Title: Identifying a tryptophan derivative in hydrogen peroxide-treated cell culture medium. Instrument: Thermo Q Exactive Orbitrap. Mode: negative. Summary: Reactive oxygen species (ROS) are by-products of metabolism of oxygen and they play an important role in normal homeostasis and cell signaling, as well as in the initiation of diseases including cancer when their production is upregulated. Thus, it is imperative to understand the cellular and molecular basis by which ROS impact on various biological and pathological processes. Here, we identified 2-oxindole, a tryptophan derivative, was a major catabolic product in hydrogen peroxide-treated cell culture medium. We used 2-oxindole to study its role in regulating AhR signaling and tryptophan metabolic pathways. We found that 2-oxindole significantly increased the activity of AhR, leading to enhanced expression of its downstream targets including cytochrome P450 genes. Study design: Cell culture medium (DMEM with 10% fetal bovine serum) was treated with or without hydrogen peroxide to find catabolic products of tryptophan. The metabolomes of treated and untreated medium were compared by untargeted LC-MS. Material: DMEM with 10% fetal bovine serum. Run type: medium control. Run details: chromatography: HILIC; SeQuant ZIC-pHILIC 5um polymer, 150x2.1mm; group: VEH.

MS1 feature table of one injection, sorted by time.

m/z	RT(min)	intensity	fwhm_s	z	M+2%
96.959	12.51	9.6e4	15	-	-
204.913	12.51	2.2e4	55	-	-
94.997	12.54	6.6e4	11	-	-
184.967	12.54	3.9e4	57	-	-
193.035	12.56	9.4e4	26	-	-
325.055	12.56	3.7e4	14	-	-
236.953	12.56	3.5e4	44	-	-
247.031	12.56	2.7e4	14	-	-
91.039	12.58	9.2e4	8	-	-
336.062	12.58	4.1e4	14	-	-
104.034	12.58	4.0e4	18	-	-
314.931	12.58	2.1e4	41	-	-
205.832	12.58	2.1e4	94	-	-
426.023	12.58	2.1e4	44	-	-
333.171	12.61	4.2e4	14	-	-
212.834	12.61	3.5e4	95	-	-
223.075	12.61	2.9e4	14	-	-
118.917	12.61	2.6e4	34	-	-
170.833	12.61	2.6e4	20	-	-
136.862	12.61	2.3e4	31	-	-
93.017	12.65	1.6e5	19	-	-
107.035	12.65	1.5e5	11	-	-
94.963	12.65	6.9e4	26	-	-
371.007	12.65	4.4e4	12	-	-
91.029	12.65	3.2e4	14	-	-
91.005	12.65	2.6e4	35	-	-
259.022	12.67	1.5e5	26	1	-
377.024	12.67	7.4e4	12	1	-
93.018	12.67	6.4e4	91	-	-
377.011	12.67	2.4e4	12	-	-
140.011	12.67	2.2e4	22	-	-
74.993	12.69	2.0e5	73	-	-
194.996	12.69	2.4e4	12	-	-
152.970	12.76	3.4e4	56	-	-
130.998	12.79	3.0e4	12	-	-
137.055	12.81	1.9e5	12	-	-
135.048	12.81	7.1e4	10	-	-
133.041	12.81	5.4e4	15	-	-
71.013	12.81	4.5e4	40	-	-
134.044	12.81	3.5e4	15	-	-
140.965	12.83	8.4e4	57	1	15
188.939	12.83	5.9e4	55	-	-
73.019	12.83	2.5e4	11	-	-
92.033	12.86	1.9e5	12	-	-
162.959	12.86	9.3e4	53	-	-
159.009	12.86	9.0e4	12	-	-
90.027	12.86	5.7e4	16	-	-
222.915	12.86	5.7e4	49	-	-
138.031	12.86	4.0e4	12	-	-
163.024	12.86	3.8e4	34	-	-
157.002	12.86	3.4e4	11	-	-
258.921	12.86	3.0e4	63	-	-
310.993	12.86	2.9e4	12	-	-
154.995	12.86	2.9e4	9	-	-
148.961	12.86	2.8e4	53	-	-
181.013	12.86	2.7e4	16	-	-
163.062	12.86	2.4e4	31	-	-
74.023	12.88	9.8e4	11	-	-
180.957	12.88	6.3e4	52	1	-
240.005	12.88	5.1e4	25	-	-
91.030	12.88	4.0e4	18	-	-
138.027	12.88	3.8e4	12	-	-
388.971	12.88	3.5e4	14	-	-
74.999	12.88	3.3e4	12	-	-
199.002	12.88	3.3e4	14	-	-
237.991	12.88	2.9e4	28	-	-
150.937	12.88	2.8e4	52	-	-
72.016	12.88	2.5e4	11	-	-
239.998	12.88	2.5e4	26	-	-
246.930	12.88	2.2e4	45	-	-
262.908	12.88	2.1e4	48	-	-
156.942	12.90	1.2e5	53	-	-
194.939	12.90	6.8e4	15	-	-
122.967	12.90	5.7e4	60	-	-
166.957	12.90	5.0e4	58	-	-
236.988	12.90	4.3e4	28	-	-
313.116	12.90	3.8e4	10	-	-
228.932	12.90	3.6e4	52	-	-
136.053	12.90	2.6e4	9	-	-
137.056	12.92	1.9e5	8	-	-
135.049	12.92	6.9e4	12	-	-
238.995	12.92	5.7e4	29	-	-
136.052	12.92	2.8e4	14	-	-
135.048	12.97	4.2e4	10	-	-
241.001	13.02	1.5e5	28	-	-
538.049	13.02	3.2e4	14	-	-
91.039	13.04	9.5e4	67	-	-
289.033	13.04	8.4e4	19	1	-
179.013	13.06	6.9e4	4	-	-
206.077	13.06	6.6e4	11	1	-
203.067	13.06	6.4e4	11	-	-
94.963	13.06	4.8e4	7	-	-
191.057	13.06	4.0e4	8	-	-
318.979	13.06	3.8e4	23	-	-
204.070	13.06	2.4e4	11	-	-
221.060	13.08	9.6e4	12	-	-
196.012	13.08	4.0e4	11	-	-
283.024	13.08	3.8e4	14	-	-
147.029	13.08	3.7e4	51	-	-
146.045	13.08	3.4e4	19	-	-
266.088	13.08	3.2e4	14	-	-
241.012	13.08	2.3e4	15	-	-
283.525	13.11	2.0e5	11	-	-
170.833	13.11	1.6e5	6	-	-
172.830	13.11	9.8e4	6	-	-
151.062	13.11	9.4e4	17	-	-
590.042	13.11	8.8e4	11	1	-
150.078	13.11	6.7e4	11	-	-
124.006	13.11	6.7e4	7	-	-
282.522	13.11	5.6e4	11	-	-
282.020	13.11	5.5e4	11	-	-
325.077	13.11	5.5e4	10	-	-
134.865	13.11	4.7e4	40	-	-
406.903	13.11	4.3e4	15	1	-
317.000	13.11	4.2e4	18	-	-
171.006	13.11	3.8e4	10	-	-
487.120	13.11	3.5e4	11	-	-
373.056	13.11	3.1e4	10	-	-
589.039	13.11	3.0e4	11	-	-
136.862	13.11	2.9e4	15	-	-
256.996	13.11	2.6e4	18	-	-
445.084	13.11	2.2e4	7	-	-
321.064	13.11	2.2e4	7	-	-
263.038	13.13	2.1e5	14	1	-
219.036	13.13	1.8e5	14	1	14
235.013	13.13	1.5e5	15	1	6
168.990	13.13	1.4e5	11	-	-
125.899	13.13	1.3e5	76	1	-
87.008	13.13	1.3e5	17	-	-
360.011	13.13	1.2e5	11	-	-
241.030	13.13	1.2e5	18	1	-
366.109	13.13	1.0e5	10	-	-
373.558	13.13	1.0e5	10	-	-
438.985	13.13	9.9e4	11	1	9
125.023	13.13	7.0e4	14	-	-
99.008	13.13	5.7e4	14	-	-
219.048	13.13	5.3e4	14	-	-
362.007	13.13	5.1e4	10	1	-
141.018	13.13	4.3e4	14	-	-
372.554	13.13	3.9e4	10	-	-
309.087	13.13	3.9e4	15	1	-
363.005	13.13	3.8e4	10	-	-
257.033	13.13	3.8e4	21	-	-
372.052	13.13	3.4e4	10	-	-
139.006	13.13	3.3e4	27	-	-
463.095	13.13	2.9e4	10	-	-
587.031	13.13	2.8e4	11	-	-
547.169	13.13	2.6e4	7	-	-
149.055	13.13	2.6e4	14	-	-
588.035	13.13	2.5e4	12	2	-
220.036	13.13	2.4e4	14	-	-
159.029	13.13	2.3e4	14	-	-
437.989	13.13	2.3e4	11	-	-
374.059	13.13	2.1e4	8	-	-
282.034	13.15	1.4e5	11	-	-
221.012	13.15	1.1e5	18	-	-
239.023	13.15	8.0e4	19	-	-
245.028	13.15	5.5e4	17	-	-
205.052	13.15	3.7e4	12	-	-
195.050	13.15	2.9e4	28	-	-
67.643	13.15	2.5e4	11	-	-
381.102	13.15	2.2e4	11	-	-
299.015	13.18	7.9e4	15	-	-
190.054	13.20	1.7e5	14	-	-
179.100	13.20	8.5e4	18	-	-
179.013	13.20	8.2e4	13	-	-
241.018	13.20	5.9e4	18	-	-
161.008	13.20	5.4e4	11	-	-
74.024	13.20	4.5e4	98	-	-
285.021	13.20	2.7e4	19	-	-
148.071	13.20	2.5e4	14	-	-
128.901	13.20	2.4e4	65	-	-
192.061	13.22	1.6e5	14	-	-
320.997	13.22	2.3e4	14	-	-
152.985	13.27	1.7e5	12	-	-
94.997	13.27	5.1e4	10	-	-
94.963	13.27	4.7e4	14	-	-
209.934	13.27	2.2e4	30	-	-
210.931	13.29	9.7e4	31	-	-
208.934	13.32	2.1e5	31	-	-
313.931	13.32	7.7e4	38	1	10
233.924	13.32	2.5e4	21	-	-
235.953	13.34	2.0e5	42	-	-
272.000	13.34	5.7e4	13	-	-
286.912	13.34	4.1e4	25	-	-
180.957	13.34	3.9e4	46	-	-
276.007	13.34	3.8e4	15	-	-
222.915	13.34	3.4e4	46	-	-
228.932	13.34	2.6e4	21	-	-
152.970	13.34	2.5e4	50	-	-
362.051	13.34	2.2e4	13	-	-
174.954	13.36	8.5e4	65	-	-
134.972	13.36	4.4e4	43	-	-
181.014	13.39	7.3e4	14	-	-
258.921	13.39	2.2e4	50	-	-
166.957	13.41	3.0e4	49	-	-
203.056	13.43	2.2e4	38	-	-
133.033	13.48	1.5e5	13	-	-
91.049	13.48	5.8e4	13	-	-
203.834	13.48	2.6e4	95	-	-
135.039	13.51	1.5e5	13	-	-
428.091	13.51	1.1e5	14	1	-
426.085	13.51	3.2e4	15	-	-
452.080	13.51	3.1e4	14	-	-
162.022	13.51	2.2e4	11	-	-
456.087	13.51	2.1e4	15	-	-
425.081	13.53	5.1e4	14	-	-
429.087	13.53	3.4e4	14	-	-
427.088	13.53	2.8e4	14	-	-
431.094	13.55	2.3e4	13	-	-
241.012	13.58	1.6e5	13	1	-
219.562	13.58	4.1e4	14	2	-
194.939	13.60	4.1e4	14	-	-
440.133	13.62	1.5e5	14	1	-
170.996	13.62	5.2e4	68	-	-
180.951	13.62	2.4e4	46	-	-
96.986	13.62	2.1e4	32	-	-
94.996	13.64	5.7e4	32	-	-
199.969	13.64	2.8e4	12	-	-
118.951	13.67	5.1e4	45	-	-
136.961	13.67	4.0e4	46	-	-
171.067	13.67	2.5e4	7	-	-
254.913	13.67	2.4e4	45	-	-
196.928	13.71	5.6e4	45	-	-
152.926	13.71	4.7e4	47	-	-
184.967	13.71	3.3e4	46	-	-
224.916	13.74	3.3e4	43	-	-
194.939	13.76	4.4e4	17	-	-
176.941	13.76	3.8e4	30	-	-
91.039	13.78	8.4e4	11	-	-
194.946	13.78	4.9e4	42	-	-
192.919	13.78	3.5e4	42	-	-
236.921	13.78	2.7e4	40	-	-
214.939	13.78	2.4e4	40	-	-
158.943	13.81	7.3e4	43	-	-
216.928	13.81	5.5e4	40	-	-
293.101	13.83	1.5e5	17	1	-
136.949	13.83	5.6e4	45	-	-
93.018	13.83	4.9e4	25	-	-
98.966	13.85	5.2e4	52	-	-
291.094	13.85	4.7e4	17	1	-
132.056	13.87	1.9e5	31	-	-
145.051	13.87	1.7e5	8	-	-
131.035	13.87	1.5e5	22	-	-
163.062	13.87	1.4e5	22	-	-
91.029	13.87	1.2e5	46	-	-
122.035	13.87	1.1e5	22	-	-
121.051	13.87	8.1e4	32	-	-
120.056	13.87	7.7e4	32	-	-
157.051	13.87	6.8e4	21	-	-
118.040	13.87	6.6e4	22	-	-
159.067	13.87	6.4e4	12	-	-
123.055	13.87	6.0e4	45	-	-
150.066	13.87	5.8e4	44	-	-
130.040	13.87	5.5e4	32	-	-
105.045	13.87	5.4e4	46	-	-
149.046	13.87	4.8e4	45	-	-
189.078	13.87	4.4e4	21	-	-
162.066	13.87	4.3e4	31	-	-
172.062	13.87	3.7e4	22	-	-
190.073	13.87	3.3e4	31	-	-
187.062	13.87	3.3e4	14	-	-
216.089	13.87	3.1e4	22	-	-
116.024	13.87	3.0e4	14	-	-
144.056	13.87	2.8e4	14	-	-
225.089	13.87	2.2e4	23	-	-
214.073	13.87	2.1e4	34	-	-
186.078	13.90	6.1e4	31	-	-
171.067	13.90	5.7e4	22	-	-
341.077	13.92	1.0e5	12	1	-
194.905	13.92	6.4e4	53	-	-
338.067	13.92	4.9e4	12	-	-
289.068	13.92	3.6e4	10	-	-
200.986	13.92	2.3e4	49	-	-
118.998	13.92	2.2e4	17	-	-
252.924	13.94	1.1e5	29	-	-
91.039	13.94	8.2e4	8	-	-
149.008	13.94	7.9e4	14	-	-
234.914	13.94	4.5e4	29	-	-
330.902	13.94	3.7e4	29	-	-
339.070	13.94	3.5e4	11	-	-
340.073	13.94	3.0e4	12	-	-
312.891	13.94	2.4e4	24	-	-
216.919	13.97	6.4e4	13	-	-
238.901	13.97	2.6e4	17	-	-
348.903	13.99	1.4e5	8	1	14
96.942	13.99	6.3e4	8	-	-
158.934	13.99	4.9e4	13	-	-
271.925	13.99	3.3e4	10	-	-
92.024	14.01	1.3e5	48	-	-
145.051	14.01	1.2e5	7	-	-
110.035	14.01	5.9e4	31	-	-
175.062	14.01	5.0e4	31	-	-
90.009	14.01	4.3e4	22	-	-
272.922	14.01	3.3e4	8	-	-
138.066	14.01	3.2e4	31	-	-
95.024	14.01	3.1e4	45	-	-
161.046	14.01	2.5e4	22	-	-
173.083	14.01	2.3e4	30	-	-
139.039	14.01	2.1e4	29	-	-
240.037	14.04	2.9e4	13	-	-
108.019	14.06	4.7e4	20	-	-
94.963	14.06	4.4e4	11	-	-
168.980	14.11	9.0e4	14	-	-
133.051	14.11	8.5e4	31	-	-
121.040	14.11	3.7e4	46	-	-
198.078	14.11	2.9e4	22	-	-
643.163	14.14	7.9e4	17	1	-
93.018	14.14	5.2e4	8	-	-
308.576	14.14	5.0e4	13	-	-
206.387	14.14	3.9e4	9	-	-
639.150	14.14	2.5e4	16	-	-
306.574	14.17	1.9e5	12	-	-
311.084	14.17	1.8e5	13	-	-
307.076	14.17	1.6e5	12	-	-
719.147	14.17	8.9e4	15	1	13
683.096	14.17	6.2e4	13	-	-
717.141	14.17	5.3e4	13	1	-
611.146	14.17	5.3e4	12	-	-
641.156	14.17	4.8e4	15	1	-
681.089	14.17	4.7e4	12	1	-
305.069	14.17	4.6e4	9	-	-
341.043	14.17	3.6e4	13	-	-
277.106	14.17	3.4e4	12	-	-
342.041	14.17	3.0e4	11	-	-
340.039	14.17	3.0e4	12	-	-
640.153	14.17	2.3e4	15	-	-
343.040	14.17	2.2e4	9	-	-
91.039	14.19	1.1e5	11	-	-
613.153	14.19	7.7e4	12	-	-
612.150	14.19	7.1e4	13	-	-
305.571	14.19	4.8e4	13	-	-
306.072	14.19	4.7e4	13	-	-
685.091	14.19	4.6e4	12	1	84
714.130	14.19	3.0e4	15	-	-
638.146	14.19	2.9e4	15	-	-
715.134	14.19	2.8e4	13	-	-
678.078	14.19	2.7e4	10	-	-
155.042	14.19	2.7e4	15	-	-
620.148	14.19	2.6e4	9	-	-
137.953	14.19	2.4e4	17	-	-
679.082	14.19	2.3e4	15	1	-
118.933	14.19	2.1e4	20	-	-
114.937	14.22	5.9e4	20	-	-
716.137	14.22	2.4e4	12	-	-
82.040	14.26	6.5e4	44	-	-
68.013	14.26	6.2e4	28	-	-
124.051	14.26	5.3e4	46	-	-
146.071	14.26	2.4e4	32	-	-
97.040	14.26	2.4e4	59	-	-
270.103	14.26	2.1e4	9	-	-
145.051	14.30	1.4e5	14	-	-
148.051	14.30	1.1e5	9	-	-
136.051	14.30	8.9e4	32	-	-
159.067	14.30	5.2e4	9	-	-
147.067	14.30	5.0e4	31	-	-
171.067	14.30	4.3e4	9	-	-
177.077	14.30	3.9e4	31	-	-
202.073	14.30	3.4e4	31	-	-
255.084	14.30	3.3e4	12	-	-
161.046	14.30	3.2e4	8	-	-
247.057	14.30	2.8e4	11	-	-
160.051	14.30	2.6e4	8	-	-
251.071	14.30	2.5e4	11	-	-
117.020	14.30	2.4e4	37	-	-
253.077	14.30	2.2e4	11	-	-
125.035	14.30	2.1e4	32	-	-
254.911	14.33	2.9e4	21	-	-
166.974	14.35	1.2e5	11	-	-
244.952	14.37	3.6e4	11	-	-
426.881	14.37	2.3e4	10	-	-
194.936	14.39	2.0e5	11	-	-
330.892	14.39	6.2e4	15	1	19
271.925	14.39	6.1e4	11	-	-
272.922	14.39	5.1e4	11	-	-
253.914	14.39	3.9e4	15	1	-
238.901	14.39	2.5e4	13	-	-
262.953	14.39	2.5e4	7	-	-
366.927	14.39	2.4e4	6	-	-
264.943	14.42	1.5e5	9	-	-
288.950	14.42	1.2e5	7	-	-
216.918	14.42	8.7e4	14	-	-
210.972	14.42	7.7e4	9	-	-
254.904	14.42	5.6e4	34	-	-
272.915	14.42	5.1e4	13	-	-
200.986	14.42	4.4e4	11	-	-
287.954	14.42	2.8e4	9	-	-
270.939	14.42	2.4e4	7	-	-
356.889	14.42	2.2e4	13	-	-
158.934	14.45	8.7e4	13	-	-
238.891	14.45	5.7e4	11	-	-
374.900	14.45	3.0e4	13	-	-
296.922	14.45	2.7e4	10	-	-
336.868	14.45	2.4e4	13	-	-
96.942	14.47	2.0e5	7	-	-
175.936	14.49	5.5e4	34	-	-
93.018	14.49	5.3e4	22	-	-
94.963	14.49	4.2e4	15	-	-
336.847	14.49	2.5e4	7	-	-
194.975	14.52	1.4e5	8	-	-
